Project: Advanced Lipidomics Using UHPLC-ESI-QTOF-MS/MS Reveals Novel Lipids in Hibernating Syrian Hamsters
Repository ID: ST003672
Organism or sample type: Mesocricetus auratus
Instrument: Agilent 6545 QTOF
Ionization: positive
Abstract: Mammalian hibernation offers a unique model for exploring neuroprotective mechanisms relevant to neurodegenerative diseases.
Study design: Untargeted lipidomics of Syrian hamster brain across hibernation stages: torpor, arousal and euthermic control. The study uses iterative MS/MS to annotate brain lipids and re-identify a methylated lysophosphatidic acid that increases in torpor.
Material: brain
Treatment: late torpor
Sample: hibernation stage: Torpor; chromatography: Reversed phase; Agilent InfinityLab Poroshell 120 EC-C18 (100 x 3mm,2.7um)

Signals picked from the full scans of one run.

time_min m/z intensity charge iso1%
0.71 327.080 5.3e3 - -
0.71 305.098 4.4e3 - -
0.72 130.050 1.8e5 - -
0.72 148.060 5.6e4 1 6
0.72 102.055 2.6e4 - -
0.72 258.110 8.1e3 - -
0.72 147.076 7.2e3 - -
0.72 129.066 4.6e3 - -
0.74 132.077 1.0e6 1 4
0.74 162.113 1.4e5 1 8
0.74 652.411 7.5e3 1 32
0.74 146.117 6.4e3 1 7
0.74 160.133 5.9e3 - -
0.76 104.108 5.5e6 1 5
0.76 134.118 6.7e4 1 7
0.76 432.281 4.7e4 1 18
0.76 476.307 4.5e4 1 20
0.76 388.254 3.9e4 1 20
0.76 520.333 3.4e4 1 24
0.76 170.033 2.8e4 - -
0.76 126.022 2.4e4 - -
0.76 564.359 2.3e4 1 25
0.76 136.048 1.3e4 - -
0.76 453.209 1.3e4 - -
0.76 102.092 1.3e4 1 8
0.76 221.186 1.3e4 - -
0.76 608.385 1.2e4 1 29
0.76 497.236 1.1e4 - -
0.76 307.044 1.1e4 - -
0.76 541.262 9.2e3 - -
0.76 371.227 5.3e3 - -
0.76 585.288 5.1e3 - -
0.76 169.986 4.8e3 - -
0.76 120.102 4.6e3 - -
0.77 344.228 2.1e4 1 17
0.77 114.067 1.7e4 1 5
0.77 365.157 1.3e4 - -
0.77 409.184 1.3e4 - -
0.77 283.175 9.3e3 1 14
0.77 321.131 8.9e3 - -
0.77 327.201 8.1e3 1 17
0.77 239.149 7.6e3 1 11
0.77 116.071 7.5e3 - -
0.77 300.202 7.1e3 - -
0.77 175.002 6.9e3 - -
0.77 277.104 5.6e3 - -
0.77 156.042 4.8e3 - -
0.77 159.028 4.4e3 - -
0.79 137.046 1.1e5 1 6
0.79 123.055 1.4e4 - -
0.79 104.071 7.7e3 - -
0.82 150.055 5.2e3 - -
0.96 148.097 7.3e3 - -
1.06 175.119 1.0e4 - -
1.09 473.266 6.3e5 1 24
1.09 415.212 7.7e4 1 24
1.09 432.238 3.4e4 1 22
1.09 489.296 4.4e3 1 38
1.22 285.229 4.9e3 - -
1.24 343.296 4.8e3 1 25
1.34 224.128 7.0e4 - -
1.34 222.112 3.6e4 - -
1.51 244.264 3.8e3 1 20
1.62 223.116 5.5e3 - -
1.64 225.131 1.0e4 - -
1.92 398.312 4.3e3 - -
1.96 128.954 7.8e3 - -
1.97 494.324 4.4e3 1 29
2.06 526.293 5.7e3 1 23
2.07 194.118 7.9e3 - -
2.11 288.290 3.7e4 1 18
2.11 568.339 1.2e4 1 31
2.17 544.340 1.8e4 1 28
2.19 526.293 3.0e4 1 29
2.19 548.274 4.7e3 1 29
2.24 520.339 5.0e3 1 30
2.27 502.292 1.9e4 1 30
2.27 284.331 4.6e3 1 21
2.42 496.340 2.0e4 1 27
2.42 400.342 6.0e3 1 36
2.52 288.290 2.5e4 1 18
2.54 300.289 4.1e3 1 19
2.59 426.358 4.7e3 1 31
2.61 522.355 1.4e4 1 26
2.62 496.340 1.5e5 1 21
2.62 518.321 7.5e3 1 28
2.62 104.107 4.4e3 - -
2.71 454.292 1.9e4 1 25
2.79 522.355 7.6e4 1 27
2.79 544.337 4.4e3 1 29
2.87 480.309 2.3e4 1 24
2.87 502.290 4.2e3 1 28
2.92 526.314 4.9e3 1 29
2.92 530.324 4.2e3 1 27
3.01 316.321 5.2e4 1 22
3.07 371.101 7.5e3 1 35
3.07 554.175 6.2e3 1 40
3.09 438.298 4.6e3 1 24
3.22 464.314 1.3e4 1 24
3.27 430.389 5.6e3 1 31
